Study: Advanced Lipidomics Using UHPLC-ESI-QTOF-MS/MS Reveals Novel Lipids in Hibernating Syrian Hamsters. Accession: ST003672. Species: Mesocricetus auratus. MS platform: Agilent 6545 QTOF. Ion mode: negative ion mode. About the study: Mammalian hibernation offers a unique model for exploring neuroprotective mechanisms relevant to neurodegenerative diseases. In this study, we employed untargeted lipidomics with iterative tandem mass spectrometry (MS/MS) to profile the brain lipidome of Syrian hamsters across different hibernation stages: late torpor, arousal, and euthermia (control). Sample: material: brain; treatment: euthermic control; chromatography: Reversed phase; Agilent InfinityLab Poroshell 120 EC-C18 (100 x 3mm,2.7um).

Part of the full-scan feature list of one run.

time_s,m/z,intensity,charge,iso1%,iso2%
400,736.491,3.1e3,1,47,13
401,874.570,2.6e3,1,56,24
401,545.384,1.2e3,1,45,-
402,793.513,3.8e3,1,48,-
402,709.480,1.6e3,1,55,-
402,228.938,1.3e3,-,-,-
402,774.536,1.0e3,-,-,-
402,454.397,9.9e2,-,-,-
403,116.972,1.1e3,-,-,-
405,814.539,3.8e3,1,55,-
405,786.507,2.4e3,1,57,-
405,869.553,1.9e3,1,46,15
405,750.507,1.6e3,-,-,-
406,822.528,2.4e3,1,49,-
406,700.527,1.2e3,1,46,-
406,783.532,1.2e3,-,-,-
407,941.003,4.7e3,-,-,-
407,168.971,3.9e3,-,-,-
407,891.520,1.2e3,1,67,-
407,824.555,4.4e3,1,45,-
407,487.400,1.3e3,-,-,-
407,167.975,1.1e3,-,-,-
408,782.532,1.9e3,-,-,-
408,1006.008,1.1e3,-,-,-
409,760.492,1.7e3,1,53,27
409,859.533,1.4e3,1,44,-
409,403.357,2.5e3,1,38,-
409,864.574,1.1e3,-,-,-
409,439.320,1.1e3,-,-,-
410,146.967,1.4e3,-,-,-
410,170.832,1.2e3,-,-,-
410,551.010,9.9e2,-,-,-
410,517.297,9.8e2,-,-,-
410,143.991,1.6e3,-,-,-
411,832.560,6.2e3,1,46,19
411,764.522,2.7e3,1,43,-
411,172.830,1.1e3,-,-,-
412,885.549,2.8e3,-,-,-
412,101.966,1.7e3,-,-,-
412,102.964,1.3e3,-,-,-
412,843.529,9.5e2,1,59,-
413,779.524,1.0e3,-,-,-
414,776.523,4.0e3,1,48,-
415,918.540,2.1e3,-,-,-
415,1000.543,1.2e3,-,-,-
416,1081.541,1.3e3,1,54,-
417,917.536,3.6e3,-,-,-
417,858.576,3.5e3,1,54,21
417,999.538,2.2e3,-,-,-
417,912.559,1.1e3,-,-,-
418,991.551,2.3e3,1,58,29
418,1073.554,1.2e3,1,65,-
420,850.570,1.6e3,-,-,-
420,714.552,1.1e3,-,-,-
421,762.506,1.2e3,-,-,-
421,156.942,1.1e3,-,-,-
422,844.549,3.2e3,1,47,-
423,809.510,5.1e3,-,-,-
423,890.563,2.0e3,1,48,27
424,721.502,7.7e3,1,44,11
425,347.010,2.5e3,-,-,-
425,804.515,1.4e3,1,32,-
425,803.505,1.1e3,-,-,-
425,571.468,4.6e3,1,36,12
425,508.473,1.7e3,-,-,-
426,622.465,1.7e3,-,-,-
426,544.449,1.9e3,-,-,-
427,943.551,1.4e3,1,53,-
429,782.531,1.3e3,1,56,-
430,843.583,6.8e3,1,43,13
430,925.586,2.8e3,1,60,20
430,1007.588,1.7e3,1,54,-
430,860.580,1.1e3,-,-,-
430,993.543,1.7e3,1,59,23
430,911.524,1.3e3,1,51,-
430,1213.560,1.2e3,1,70,-
430,1071.535,1.2e3,1,54,-
431,829.521,2.4e3,1,58,-
431,964.507,1.1e3,1,62,-
431,738.623,9.9e2,1,46,-
431,1131.557,3.2e3,1,57,22
432,943.513,9.9e2,-,-,-
433,1692.042,1.0e3,1,100,-
433,507.354,4.3e3,1,40,-
433,1559.074,1.1e3,1,77,44
434,659.467,6.1e3,1,38,14
434,774.514,5.7e3,-,-,-
434,849.530,1.3e3,-,-,-
434,847.442,1.3e3,1,60,-
434,794.528,9.5e2,-,-,-
434,985.474,3.1e3,1,57,22
434,795.517,3.0e3,-,-,-
434,953.554,2.8e3,1,50,-
434,1634.072,2.6e3,1,86,44
434,1496.040,1.6e3,1,86,37
434,781.514,1.4e3,-,-,-
435,124.966,8.1e3,-,-,-
435,741.507,2.6e3,-,-,-
435,954.487,1.8e3,-,-,-
435,934.453,1.3e3,1,62,-
435,842.556,1.2e3,-,-,-
435,873.488,9.9e2,-,-,-
435,810.529,3.8e3,1,50,20
435,805.562,3.1e3,-,-,-
435,913.543,2.5e3,1,59,22
435,1670.061,1.8e3,1,78,44
436,293.176,4.2e3,1,24,-
436,466.309,3.9e3,-,-,-
436,884.592,3.4e3,-,-,-
436,902.534,3.2e3,1,45,-
436,485.273,2.4e3,1,42,-
436,632.448,1.7e3,1,43,52
436,906.632,1.5e3,1,60,-
436,876.586,1.5e3,1,65,-
436,883.534,1.3e3,1,71,-
436,397.226,1.3e3,-,-,-
436,381.233,1.1e3,-,-,-
436,297.152,7.3e3,1,17,-
436,783.498,6.7e3,1,32,13
436,265.147,5.3e3,1,16,-
436,796.546,3.1e3,1,49,-
436,309.173,3.0e3,1,16,-
436,920.611,2.7e3,1,55,-
436,1044.457,2.0e3,1,58,25
436,742.535,2.0e3,1,58,-
436,867.564,1.6e3,-,-,-
436,718.536,1.2e3,-,-,-
436,955.491,1.2e3,1,54,-
436,879.495,1.1e3,-,-,-
437,498.358,7.2e3,-,-,-
437,744.518,6.7e3,1,45,15
437,850.570,4.5e3,1,52,-
437,852.583,2.7e3,1,46,30
437,393.373,2.2e3,1,37,-
437,846.551,1.8e3,-,-,-
437,858.579,1.3e3,1,45,-
437,904.615,1.1e3,1,54,-
437,864.498,8.1e3,1,48,14
437,319.231,6.3e3,1,23,-
437,946.501,3.1e3,1,43,17
437,800.588,2.6e3,1,51,18
437,497.360,2.3e3,-,-,-
437,353.201,1.7e3,-,-,-
437,337.204,1.4e3,-,-,-
437,533.360,1.4e3,-,-,-
437,561.349,1.3e3,1,30,-
437,1661.992,1.2e3,1,90,-
437,928.550,1.2e3,1,56,-
437,537.343,1.2e3,1,33,-
437,848.547,1.1e3,-,-,-
438,152.992,8.1e3,-,-,-
438,1102.518,6.3e3,1,52,19
438,806.574,5.3e3,1,50,-
438,911.564,4.9e3,1,57,-
438,500.358,4.7e3,-,-,-
438,758.533,3.2e3,1,49,-
438,872.484,1.7e3,-,-,-
438,1126.461,1.0e3,-,-,-
438,825.585,2.7e3,-,-,-
438,1184.521,2.7e3,1,56,22
438,896.502,1.3e3,1,63,-
438,847.552,1.2e3,-,-,-
439,151.995,4.2e3,-,-,-
439,786.569,2.9e3,1,71,33
439,807.530,2.7e3,-,-,-
439,119.924,2.8e3,-,-,-
439,387.025,1.9e3,-,-,-
439,1028.503,1.6e3,1,53,-
439,878.492,1.5e3,-,-,-
439,172.998,1.5e3,-,-,-
439,1266.523,1.1e3,-,-,-
439,120.923,1.0e3,-,-,-
440,419.301,1.5e3,-,-,-
440,738.515,1.3e3,1,55,-
440,511.017,1.0e3,-,-,-
440,496.362,1.0e3,-,-,-
440,784.572,5.0e3,1,50,-
440,622.487,3.9e3,1,45,-
440,523.330,1.9e3,-,-,-
440,783.575,1.1e3,-,-,-
440,763.569,1.0e3,-,-,-
441,685.483,1.2e3,1,48,-
441,579.393,8.6e3,1,51,22
441,717.530,1.4e3,-,-,-
441,732.268,1.1e3,-,-,-
442,570.465,2.2e3,-,-,-
442,521.368,1.4e3,1,50,-
442,698.556,1.3e3,1,57,-
442,840.531,1.1e3,1,68,51
443,734.533,2.0e3,-,-,-
443,892.487,1.1e3,-,-,-
443,620.504,3.8e3,1,42,-
443,511.349,3.5e3,-,-,-
443,922.522,1.3e3,-,-,-
444,758.577,4.6e3,1,49,-
444,571.468,1.1e3,-,-,-
444,534.488,7.2e3,1,37,9
444,467.410,2.1e3,-,-,-
444,460.329,1.6e3,-,-,-
444,572.463,1.2e3,1,53,-
